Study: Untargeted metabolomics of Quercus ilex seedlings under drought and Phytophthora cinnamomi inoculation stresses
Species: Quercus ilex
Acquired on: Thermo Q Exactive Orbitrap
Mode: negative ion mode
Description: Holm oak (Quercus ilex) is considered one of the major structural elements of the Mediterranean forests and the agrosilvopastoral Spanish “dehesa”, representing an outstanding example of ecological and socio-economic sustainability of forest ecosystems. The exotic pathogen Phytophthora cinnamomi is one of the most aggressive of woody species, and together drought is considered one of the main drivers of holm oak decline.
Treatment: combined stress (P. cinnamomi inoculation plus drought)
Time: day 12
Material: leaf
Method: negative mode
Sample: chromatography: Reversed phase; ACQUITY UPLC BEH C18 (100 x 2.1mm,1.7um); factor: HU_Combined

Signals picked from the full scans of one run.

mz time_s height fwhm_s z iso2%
325.0928 266 3.4e6 4 1 -
415.1247 266 5.3e6 3 1 -
112.9816 266 2.4e6 8 - -
543.1931 266 1.1e6 3 1 -
429.1038 266 7.7e5 3 1 -
401.1087 266 7.5e5 3 - -
395.1347 266 7.5e5 4 1 -
355.1034 266 4.2e6 2 1 -
419.1560 266 1.1e6 2 1 -
436.0882 266 1.0e6 3 1 -
597.1069 266 9.7e5 3 2 -
347.0771 267 5.7e6 2 1 2
451.2187 267 3.9e6 3 1 4
508.1010 267 1.1e6 3 2 -
573.1822 267 8.8e5 4 1 -
361.0928 267 8.4e5 3 1 -
652.1328 267 9.3e5 8 1 -
112.9822 267 2.0e6 3 - -
593.1302 267 1.3e6 3 1 -
505.1932 267 8.7e5 2 1 -
523.1667 268 4.5e6 2 1 7
261.0880 268 3.1e6 4 1 -
617.0310 268 7.3e5 3 2 -
259.0723 268 1.1e6 3 1 -
587.0577 268 7.2e5 2 2 -
437.1088 269 1.6e6 3 1 -
503.1767 269 8.8e5 2 1 -
369.0825 269 1.1e6 2 1 -
407.0983 269 5.2e6 2 1 4
469.0049 269 1.9e6 3 1 7
599.1158 269 7.8e5 2 1 -
645.1226 270 4.4e6 3 1 8
691.1282 270 1.7e6 3 1 -
613.1119 270 1.3e6 2 1 28
623.1408 270 1.3e6 3 1 -
576.1269 270 3.4e6 3 2 -
389.0878 270 1.7e6 7 - -
491.1232 270 1.2e6 2 1 -
477.1380 270 6.1e6 3 1 5
493.1541 270 4.9e6 2 1 4
415.1376 270 2.3e6 2 1 32
575.1192 270 1.4e6 3 - -
341.1240 270 9.3e5 3 - -
379.1608 270 7.5e5 3 - -
525.2186 270 2.7e6 3 1 -
413.1664 270 1.6e6 3 1 -
407.1450 270 8.0e5 2 - -
389.1453 270 7.5e5 3 - -
300.1088 271 3.8e6 2 1 -
663.0627 271 3.4e6 3 2 -
151.0400 271 4.5e6 16 - -
436.0881 271 9.0e5 2 1 -
195.0662 271 8.0e5 3 - -
662.0550 271 7.8e5 4 - -
459.1509 271 3.5e6 3 1 -
471.1508 271 2.7e6 3 1 -
437.0728 271 1.2e6 2 1 -
541.0259 272 5.6e6 3 2 -
319.0822 272 4.2e6 3 1 -
542.0291 272 1.3e6 2 - -
499.0654 272 8.0e5 2 1 -
337.0929 272 6.2e6 3 1 -
241.1082 272 1.6e6 2 1 -
541.1928 272 3.3e6 3 3 -
571.2032 272 1.9e6 2 1 -
333.1191 272 1.7e6 3 1 -
265.0754 272 1.2e6 3 1 -
542.1961 272 1.0e6 3 - -
325.0928 272 8.1e5 3 1 -
587.1982 272 7.7e5 3 1 -
593.1304 272 7.4e5 3 1 -
153.0193 273 4.8e6 122 - -
551.0391 273 4.6e6 3 2 -
327.0519 273 1.9e6 3 1 -
466.0283 273 1.0e6 4 2 -
429.1038 273 3.2e6 3 1 5
323.0327 273 2.2e6 3 1 36
259.0587 273 1.9e6 3 1 -
409.1504 273 1.3e6 3 1 -
439.1609 273 9.5e5 4 1 -
407.1561 273 7.7e5 3 - -
281.0406 273 7.7e5 3 - -
229.0692 273 2.6e6 3 1 -
217.0505 273 1.5e6 3 1 -
617.0499 273 1.3e6 3 2 -
112.9816 274 2.3e6 6 - -
215.0351 274 1.5e6 3 1 -
327.0720 274 3.9e6 3 1 5
112.9822 274 2.7e6 3 - -
467.1195 274 2.4e6 3 1 -
387.1299 274 7.4e5 4 - -
477.0675 274 5.2e6 4 1 4
403.1609 274 7.9e5 3 - -
91.0036 275 6.0e6 7 1 -
583.1645 275 2.3e6 3 1 -
485.1876 275 2.3e6 3 1 -
599.1803 275 2.0e6 3 1 -
377.1241 275 1.1e6 3 1 -
469.1714 275 1.0e6 3 1 49
521.1642 275 7.3e5 3 - -
387.0487 276 3.3e6 3 1 -
357.0591 276 2.5e6 3 1 -
611.0678 276 1.6e6 3 2 -
325.0483 276 1.1e6 3 1 29
503.1771 276 9.1e5 3 1 -
469.1506 276 8.8e5 2 1 -
335.0772 276 5.2e6 3 1 -
403.0646 276 4.7e6 3 1 -
453.1029 276 8.6e5 3 1 -
453.2344 276 8.2e5 2 1 -
287.0561 276 7.9e5 3 - -
239.0561 276 9.3e5 3 1 -
179.0350 276 7.7e5 3 - -
541.1926 277 5.2e6 3 1 99
587.1982 277 1.4e6 3 1 -
411.1873 277 9.5e5 3 1 -
429.1402 277 3.4e6 3 1 -
112.9818 277 2.2e6 3 - -
499.1612 277 1.1e6 4 1 -
285.1344 277 7.6e5 3 - -
501.1765 277 9.2e5 6 - -
159.0662 277 8.7e5 3 - -
491.1229 277 8.5e5 3 1 -
303.0873 277 7.5e5 3 1 -
112.9818 278 2.3e6 4 - -
517.1899 278 1.4e6 2 1 -
289.1657 278 1.1e6 3 1 -
395.1922 278 2.9e6 3 1 -
519.2058 278 2.1e6 3 1 -
413.1665 278 1.3e6 3 1 -
323.0327 278 1.0e6 3 1 39
391.1610 278 8.6e5 4 1 -
511.2029 278 8.5e5 3 1 -
425.0149 279 1.4e6 3 1 -
199.0976 279 1.2e6 3 1 -
471.1719 279 1.1e6 4 1 -
177.0193 279 9.2e5 3 - -
467.2136 279 8.6e5 3 1 -
423.1662 279 8.1e5 3 1 -
363.1197 279 1.3e6 3 1 -
113.9888 280 6.6e6 34 - -
293.1243 280 4.3e6 3 1 -
533.1873 280 3.4e6 3 1 -
517.0958 280 9.9e5 3 1 -
325.0928 280 3.3e6 3 1 -
351.1295 280 3.1e6 3 1 -
189.0768 280 2.9e6 3 1 -
495.2085 280 2.1e6 4 1 -
547.0860 280 1.0e6 3 1 -
399.0356 280 3.2e6 3 1 -
112.9817 280 2.5e6 6 - -
465.1226 280 2.4e6 3 1 -
865.1986 280 1.4e6 12 1 17
387.1056 280 8.6e5 3 - -
223.0611 281 5.5e6 3 1 -
361.0928 281 2.6e6 3 1 -
181.0506 281 1.9e6 3 1 -
341.0876 281 1.2e6 3 - -
119.0501 281 1.1e6 3 - -
382.1143 281 6.9e6 3 1 4
91.0036 281 6.3e6 7 - -
569.1698 281 2.8e6 3 1 -
553.1539 281 2.8e6 3 1 -
163.0400 281 1.7e6 3 1 -
325.1136 281 1.0e6 3 - -
455.1771 281 9.8e5 3 1 -
477.1380 281 6.8e6 3 1 4
435.1296 281 4.9e6 3 1 -
415.1376 281 4.6e6 3 1 28
110.9758 281 1.8e6 41 - -
481.1351 281 1.3e6 3 1 -
442.1567 281 1.0e6 3 - -
371.0982 282 5.7e6 3 1 -
463.1822 282 3.5e6 3 1 -
459.1507 282 1.1e6 3 1 -
107.0502 282 2.1e6 3 - -
475.1452 282 7.5e5 3 1 -
439.0859 282 7.3e5 4 1 71
441.1896 282 3.2e6 3 1 26
527.0647 282 3.0e6 3 2 -
591.1872 282 2.5e6 3 1 7
571.1772 282 8.2e5 3 1 -
468.2084 282 8.0e5 3 1 -
355.1033 282 7.3e5 3 1 -
110.9757 283 1.8e6 2 - -
449.2029 283 1.7e6 3 1 -
431.1194 283 1.0e6 2 1 -
545.1667 283 8.9e5 2 - -
407.0983 283 7.5e5 3 1 -
91.0036 283 6.1e6 4 - -
353.1216 283 2.7e6 2 1 -
239.1289 283 1.0e6 2 1 -
421.1118 283 1.0e6 3 1 -
437.1455 283 8.2e5 3 1 -
393.1767 283 4.1e6 3 1 3
333.1190 283 2.0e6 3 1 -
391.1223 283 1.1e6 2 - -
199.0975 284 1.2e6 4 1 -
611.1805 284 8.9e5 3 - -
595.1646 284 8.4e5 3 1 -
